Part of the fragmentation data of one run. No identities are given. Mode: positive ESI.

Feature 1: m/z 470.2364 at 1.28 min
84.082	305
86.059	458
101.028	374
110.058	285
127.050	359
143.081	497
147.077	999
157.099	374
187.107	812
197.104	610
198.105	443
198.125	344
201.128	330
226.119	699
238.129	453
260.092	295
282.143	443
283.130	330
293.009	295
302.105	300
302.133	389
309.032	325
315.167	463
342.135	290
357.184	423
361.682	443
362.691	359
381.009	364
388.205	310
397.202	610
397.706	364
427.244	930
428.243	364
439.205	428
455.234	669
456.229	295

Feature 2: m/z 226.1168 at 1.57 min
84.043	38
86.058	25
97.104	26
108.082	23
110.096	43
113.108	24
116.069	25
117.935	25
118.922	24
118.948	41
119.049	22
123.008	24
125.111	25
127.037	21
128.943	28
128.993	26
132.981	22
133.033	24
136.076	25
139.086	21
139.998	25
140.894	24
152.017	22
152.118	246
153.121	47
165.068	28
174.131	30
179.961	25
180.113	999
181.118	78
188.074	25
189.954	23
198.124	211
199.124	31
201.940	28
226.119	391

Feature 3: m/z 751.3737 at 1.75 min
84.082	102
129.103	210
141.107	133
226.122	130
244.158	256
265.177	97
276.142	138
279.136	189
283.103	186
283.144	100
292.033	110
301.190	319
319.050	100
320.004	130
337.123	123
351.097	120
381.160	110
382.133	110
392.872	105
401.219	176
402.978	120
423.206	105
433.172	125
451.265	135
465.027	118
470.118	105
489.191	107
512.546	102
535.087	105
552.940	169
597.856	97
607.167	125
644.270	97
729.931	105
748.287	102
751.370	999

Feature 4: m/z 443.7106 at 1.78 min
86.060	266
114.057	63
128.077	59
131.034	55
143.080	132
143.119	176
156.062	86
171.077	208
171.115	47
172.077	58
175.121	157
185.163	94
187.113	62
196.097	50
209.915	55
224.080	56
225.087	81
231.118	55
258.110	200
270.123	48
276.120	999
277.118	50
283.053	57
309.902	68
316.076	50
331.127	62
339.075	84
340.703	57
355.944	48
386.220	79
395.169	65
408.212	58
411.175	62
426.151	49
428.076	76
437.657	52

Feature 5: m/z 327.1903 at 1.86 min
84.043	61
98.059	86
116.072	317
123.929	55
124.074	50
126.056	125
127.086	356
129.092	56
131.961	47
132.103	51
135.095	51
140.087	53
141.103	214
148.007	50
154.163	58
169.095	61
183.151	154
186.124	268
187.109	341
189.022	71
198.119	53
211.143	121
213.125	999
221.036	48
223.137	55
230.153	51
236.148	55
238.915	49
249.155	79
253.185	74
266.193	55
274.007	51
277.100	55
281.916	56
292.128	52
317.136	65

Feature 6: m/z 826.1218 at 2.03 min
146.059	51
188.071	354
189.080	26
205.100	83
206.099	22
539.999	23
622.030	999
623.031	161

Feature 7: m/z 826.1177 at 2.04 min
146.060	26
188.072	380
189.076	46
205.098	178
477.985	20
540.011	41
622.029	999
623.035	164
624.031	29

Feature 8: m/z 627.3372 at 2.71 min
86.098	215
97.030	106
120.081	393
121.085	118
136.075	999
137.078	103
185.164	663
211.148	260
213.161	898
217.131	561
218.142	110
233.126	125
245.127	196
252.127	142
261.124	243
270.118	372
317.075	151
317.673	202
318.171	121
319.081	230
320.084	143
365.232	106
366.224	157
376.227	151
391.197	109
399.201	116
439.738	109
440.226	140
474.284	130
480.258	115
502.278	251
521.264	312
537.279	127
551.252	103
624.037	585
625.040	217

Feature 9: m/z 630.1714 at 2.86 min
85.027	97
86.098	86
126.056	52
129.054	108
177.055	71
189.088	61
195.026	76
201.004	67
219.022	58
245.085	51
269.036	77
303.085	999
304.090	252
316.088	58
325.030	53
325.080	151
331.100	656
337.056	84
342.063	58
345.105	68
377.055	112
395.069	83
401.085	145
403.084	54
421.138	52
476.117	391
477.137	65
483.115	139
487.115	50
488.127	65
503.086	62
511.619	50
521.090	68
539.102	72
591.197	51
627.346	63

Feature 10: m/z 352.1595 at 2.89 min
97.029	210
97.052	99
99.045	108
115.046	88
120.985	95
123.010	104
130.063	95
136.062	999
137.063	170
141.103	93
148.111	88
150.100	102
160.001	131
160.077	108
168.085	102
175.093	95
177.046	90
178.077	154
188.082	104
192.987	99
195.151	93
197.986	99
206.056	104
217.110	156
228.101	90
232.104	158
237.120	147
245.062	88
260.069	88
269.127	115
271.098	108
277.158	111
281.129	111
287.112	102
310.076	95
330.972	115

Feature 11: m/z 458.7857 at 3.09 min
86.098	120
103.043	67
110.070	360
120.082	57
138.068	76
167.932	52
168.094	48
170.005	48
179.094	70
183.152	82
195.120	54
211.148	57
221.143	63
223.153	181
229.157	999
230.157	191
231.097	51
233.139	169
251.150	273
252.113	56
252.156	96
261.133	63
279.142	50
288.170	93
289.880	53
325.182	74
347.182	240
348.164	94
349.174	61
365.195	937
366.192	174
374.222	85
390.908	53
392.233	77
434.252	50
450.285	55

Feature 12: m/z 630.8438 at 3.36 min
98.986	105
110.073	71
111.071	75
150.938	73
183.151	116
187.103	172
189.104	82
215.103	101
226.129	133
229.117	77
229.153	999
230.157	84
258.168	90
290.889	103
333.068	105
348.197	75
366.180	116
383.171	73
388.960	122
395.376	75
432.877	82
433.242	75
449.222	80
451.139	88
466.972	82
488.288	95
495.219	82
501.215	82
503.082	114
506.781	86
544.255	75
557.715	107
572.272	80
577.893	103
608.310	116
628.299	73

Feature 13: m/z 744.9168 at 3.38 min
132.098	87
169.138	148
197.129	207
226.117	84
229.153	999
230.162	130
231.118	134
246.109	85
253.149	84
292.126	114
311.094	253
338.132	338
339.129	84
376.211	121
409.210	214
410.211	151
437.203	652
438.214	91
459.861	85
468.243	87
481.906	100
484.966	116
496.797	107
558.018	85
579.780	87
583.400	100
586.000	112
594.935	110
616.304	89
624.875	205
625.369	96
661.035	93
665.076	87
683.401	93
686.392	103
699.341	107

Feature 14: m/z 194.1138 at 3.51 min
84.959	84
98.974	68
106.065	80
107.050	544
108.054	73
110.952	47
120.044	83
123.966	68
130.076	70
132.082	84
133.063	67
135.044	999
136.046	42
136.932	55
139.086	63
153.002	84
160.055	50
163.966	84
166.912	63
169.132	45
172.951	102
174.883	78
180.089	67

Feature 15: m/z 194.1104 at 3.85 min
80.921	83
85.945	55
97.990	72
102.928	93
105.067	45
107.050	613
118.922	45
127.915	78
131.926	82
134.939	105
135.043	999
136.044	53
137.050	55
138.952	67
143.087	63
144.950	62
150.972	52
156.979	70
163.071	57
164.054	65
170.911	62
186.916	48
188.925	55
189.921	58

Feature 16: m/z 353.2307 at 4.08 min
99.082	82
108.986	84
110.069	150
115.039	93
135.119	122
136.934	99
145.048	163
152.013	97
155.085	138
156.045	109
157.076	95
167.039	91
174.999	89
178.886	115
183.042	84
187.023	82
202.111	107
202.862	124
219.019	109
230.882	80
231.151	84
232.093	93
238.864	99
253.154	95
254.071	84
267.095	89
268.930	132
270.825	99
281.960	97
287.119	138
311.959	95
333.184	105
335.220	97
346.855	82
351.187	91
353.227	999

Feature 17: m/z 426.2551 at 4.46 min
81.033	53
145.100	75
187.137	59
193.121	117
199.156	63
217.163	66
231.135	53
245.154	175
245.196	66
246.152	55
252.188	114
253.202	82
268.175	87
271.171	193
272.177	60
277.115	61
284.155	63
296.211	66
297.183	81
309.225	96
317.227	221
328.123	55
335.236	438
336.247	145
338.903	73
353.245	999
354.252	391
357.031	54
371.259	142
372.268	182
387.137	81
387.261	72
387.818	66
389.271	137
409.197	80
415.224	54

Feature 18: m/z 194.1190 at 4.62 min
81.943	88
98.060	84
102.950	96
103.031	68
105.043	72
107.047	476
117.037	117
131.927	74
135.044	999
136.047	142
136.992	78
139.053	82
139.867	72
146.019	109
152.936	111
154.941	156
163.112	80
170.914	127
180.900	66
181.016	70
194.115	298

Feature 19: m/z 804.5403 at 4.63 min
84.082	65
86.060	69
86.098	59
129.050	114
140.069	118
262.930	65
305.059	79
389.090	73
391.805	142
393.952	85
400.182	81
418.930	73
436.780	98
446.884	71
456.814	59
468.913	69
533.524	87
533.965	145
571.636	75
581.069	69
583.328	81
584.928	59
595.181	90
598.945	81
613.908	73
643.107	67
657.100	94
667.862	81
683.091	77
691.332	71
700.874	65
701.807	116
776.198	112
795.984	63
802.408	67
804.534	999

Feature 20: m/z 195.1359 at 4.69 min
84.962	53
85.946	72
107.049	476
119.953	97
135.044	999
136.047	80
138.023	71
142.998	60
148.009	93
149.945	66
152.904	64
153.025	74
154.076	135
159.031	53
165.901	77
178.952	69

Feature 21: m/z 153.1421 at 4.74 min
84.959	55
92.900	72
96.080	190
100.934	75
106.007	102
111.080	96
117.931	66
128.087	45
133.957	94
144.033	85
153.138	999

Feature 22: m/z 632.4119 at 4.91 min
213.163	21
337.251	48
355.264	999
356.268	238
357.271	40
373.274	273
374.282	40
428.267	29
428.776	29
429.237	20
431.277	100
432.279	31
437.280	23
447.242	203
448.244	26
465.253	167
466.255	79
483.267	48

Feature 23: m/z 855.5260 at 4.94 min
287.020	41
337.249	48
355.260	122
373.270	81
397.008	41
399.191	58
403.180	66
427.110	42
431.273	100
432.286	81
447.203	42
447.246	418
447.366	50
448.256	80
449.242	50
452.237	57
453.251	125
457.736	56
465.255	813
466.262	190
469.264	42
470.216	48
483.260	165
484.267	115
485.180	54
532.190	54
585.148	50
600.674	43
615.347	50
683.663	66
702.847	56
722.827	41
787.694	53
811.647	41
837.006	48
855.526	999

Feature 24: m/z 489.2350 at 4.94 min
80.949	92
83.059	126
147.121	147
157.104	96
163.153	99
185.129	92
199.151	197
223.146	110
277.201	99
319.125	149
350.117	124
355.261	183
393.215	176
402.198	199
411.219	465
429.229	440
431.276	628
432.281	147
433.230	254
434.241	183
434.272	124
435.247	135
438.744	117
447.240	999
448.269	151
453.254	147
454.264	140
455.273	96
456.251	103
462.113	144
465.214	103
465.257	584
469.244	140
471.318	94
483.255	174
484.275	110

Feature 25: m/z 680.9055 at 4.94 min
169.103	41
274.185	51
319.246	63
355.264	999
356.265	296
373.273	382
374.275	139
391.285	63
401.255	49
410.261	76
419.263	80
428.263	42
437.772	69
445.720	55
447.237	180
449.284	57
454.105	46
456.744	102
465.255	266
466.260	51
467.224	42
467.753	45
482.187	52
483.268	88
495.692	40
500.197	41
524.223	38
545.212	88
605.413	42
614.783	41
616.926	46
623.073	41
623.921	49
632.408	43
633.421	44
634.409	51

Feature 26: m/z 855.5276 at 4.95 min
107.091	79
313.022	48
355.258	130
373.276	44
374.270	49
394.147	61
431.278	216
447.247	257
448.247	225
448.652	46
448.975	52
449.280	57
453.262	100
465.250	840
466.266	171
467.276	70
483.276	101
484.264	46
485.096	52
511.184	51
519.790	70
526.797	56
528.798	60
551.221	46
562.321	64
587.725	64
609.088	45
620.230	49
643.212	71
668.316	108
678.336	68
699.105	49
743.416	46
757.127	45
823.369	70
855.530	999

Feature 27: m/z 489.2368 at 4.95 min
80.947	256
137.055	148
159.120	100
195.135	103
202.055	98
209.138	130
317.085	115
332.240	95
337.255	138
348.099	123
348.965	161
355.261	364
357.281	146
380.731	105
393.226	123
396.254	108
405.500	161
411.243	95
412.218	183
429.236	203
430.237	166
431.278	999
433.038	133
433.236	274
433.293	120
447.196	110
447.243	545
448.245	276
450.185	108
452.173	133
453.262	470
454.263	286
465.255	683
466.265	231
483.266	158
484.010	115

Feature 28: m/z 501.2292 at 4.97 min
118.081	120
153.091	102
185.066	105
194.051	160
227.064	110
235.166	120
244.784	180
279.136	112
332.225	130
337.252	142
355.272	260
363.199	137
378.095	117
394.211	105
399.170	120
400.180	140
407.161	117
408.171	135
409.183	999
409.319	120
417.239	112
426.179	150
427.190	392
428.196	192
429.229	115
435.239	170
439.175	110
446.228	105
447.733	115
453.260	669
454.201	105
454.273	210
455.276	112
465.243	222
466.207	105
471.253	132

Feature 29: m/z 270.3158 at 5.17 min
83.075	92
84.959	208
86.977	76
91.059	149
98.984	86
100.080	130
107.085	92
115.011	115
118.927	107
130.889	78
133.010	88
134.942	86
136.060	92
136.919	76
137.001	97
147.084	82
152.865	134
157.962	78
161.050	76
169.061	90
171.078	88
184.111	80
185.995	84
186.224	999
187.876	101
195.956	94
198.987	101
209.051	103
220.903	109
229.990	103
235.065	124
242.941	82
255.124	88
260.962	101
266.796	90
270.318	508

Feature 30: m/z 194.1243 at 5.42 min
78.042	23
81.068	32
84.958	40
100.935	46
102.977	59
105.003	45
107.049	550
116.930	57
118.918	33
130.963	29
134.943	44
135.044	999
136.932	51
142.939	33
155.975	39
159.036	63
167.919	35
168.929	32
170.914	66
172.953	52
181.919	46
188.922	46
189.920	32
194.121	101

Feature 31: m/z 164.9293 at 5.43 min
76.928	67
84.959	999
100.022	63
107.991	79
109.991	113
123.069	127
124.089	125
132.963	69
134.046	107
136.934	55
143.859	40
163.091	81

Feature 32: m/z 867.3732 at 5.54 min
105.014	43
140.073	30
208.948	38
223.059	43
245.113	31
256.957	33
257.116	38
274.034	33
286.948	49
305.174	34
348.987	30
391.979	30
394.779	51
420.505	40
437.199	80
442.296	39
453.168	999
454.069	33
454.177	487
454.827	32
455.165	151
470.967	35
471.162	49
496.969	43
513.816	37
538.153	49
555.584	48
601.050	33
615.846	47
618.812	31
631.823	30
658.756	31
712.591	31
745.817	61
773.174	30
784.592	31

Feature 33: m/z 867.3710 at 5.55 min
115.964	21
247.175	22
251.060	31
269.958	25
273.022	27
299.866	25
359.213	24
363.706	39
371.202	27
424.366	24
436.952	31
437.181	31
440.782	24
441.211	20
446.096	29
450.937	21
453.101	48
453.168	999
454.173	265
455.171	145
471.182	28
543.183	32
571.954	26
577.103	26
623.126	23
780.554	22

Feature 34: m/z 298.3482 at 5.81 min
84.958	142
95.088	76
128.921	85
172.953	90
173.114	77
176.896	63
179.880	44
184.214	94
186.222	571
186.920	55
187.231	129
188.919	59
188.975	65
198.044	65
209.888	53
210.004	53
212.245	50
222.950	46
234.888	50
250.889	76
254.282	153
255.051	92
256.258	72
264.270	63
270.280	208
270.828	48
278.280	59
282.288	92
289.112	59
298.350	999

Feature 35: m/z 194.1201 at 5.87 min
79.055	49
88.979	60
92.899	62
98.057	50
100.937	50
107.049	474
108.059	49
118.921	41
121.041	43
123.959	49
130.885	45
134.851	47
135.043	999
136.047	140
136.931	83
137.103	29
137.934	57
154.904	47
166.861	42
170.915	62
170.961	43
172.952	65
174.874	43
176.987	52
186.935	56
194.117	57

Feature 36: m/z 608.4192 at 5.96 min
147.115	24
149.134	30
215.179	35
221.156	28
243.210	48
247.169	39
248.170	22
339.270	79
357.279	999
358.284	309
359.283	39
403.269	53
403.766	21
412.272	49
412.779	30
413.237	32
413.277	31
431.248	157
432.256	52
449.257	221
450.256	50
451.265	28
467.269	110
468.278	31
608.420	45

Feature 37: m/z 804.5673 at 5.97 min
357.279	80
358.282	23
413.268	27
415.282	999
416.286	202
417.289	23
433.293	156
434.295	33
608.419	47
608.922	47

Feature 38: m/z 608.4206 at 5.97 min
175.146	25
181.124	28
195.138	22
201.164	30
203.175	25
215.179	27
247.170	34
261.186	21
275.203	22
311.277	24
339.268	48
357.278	999
358.283	253
394.264	25
403.267	50
412.274	22
412.771	27
413.234	37
415.281	25
431.249	132
432.251	58
449.260	194
450.258	53
467.270	147

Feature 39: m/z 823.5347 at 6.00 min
184.073	70
185.070	51
301.224	77
357.283	190
411.178	59
412.194	70
415.257	67
415.298	66
417.290	59
428.199	52
431.251	150
432.256	118
432.655	55
435.237	83
435.809	72
437.204	302
437.266	209
447.245	96
449.258	432
450.264	111
467.267	260
468.259	52
527.822	70
556.850	66
593.832	49
609.401	112
620.190	78
626.316	64
627.404	163
627.900	85
628.412	53
629.164	77
665.326	61
686.796	49
745.376	77
823.535	999

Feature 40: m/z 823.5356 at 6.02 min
86.094	62
215.178	60
251.128	73
354.266	60
411.192	102
415.286	56
416.277	66
431.250	408
432.259	56
437.198	102
447.243	58
449.254	269
450.269	74
467.265	135
468.274	155
471.052	72
507.040	72
515.020	53
545.384	50
601.161	56
601.372	64
609.384	57
610.396	61
618.395	62
618.424	68
619.382	76
623.369	65
627.383	64
627.895	73
628.397	53
635.873	50
666.378	56
775.533	60
776.386	64
806.550	68
823.536	999

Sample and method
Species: Bacteroides fragilis
Instrument: maXis
Study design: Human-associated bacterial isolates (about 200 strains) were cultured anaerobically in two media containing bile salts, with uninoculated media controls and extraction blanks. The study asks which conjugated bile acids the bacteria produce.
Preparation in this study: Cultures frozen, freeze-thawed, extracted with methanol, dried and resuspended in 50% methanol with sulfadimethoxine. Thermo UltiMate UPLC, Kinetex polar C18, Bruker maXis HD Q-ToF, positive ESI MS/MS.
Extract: methanol
Method: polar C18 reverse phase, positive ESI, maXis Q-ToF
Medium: fecal culture medium with bile salts
Time: 72 h anaerobic incubation
Strain: Bacteroides fragilis CL07T00C01
Material: bacterial culture
Data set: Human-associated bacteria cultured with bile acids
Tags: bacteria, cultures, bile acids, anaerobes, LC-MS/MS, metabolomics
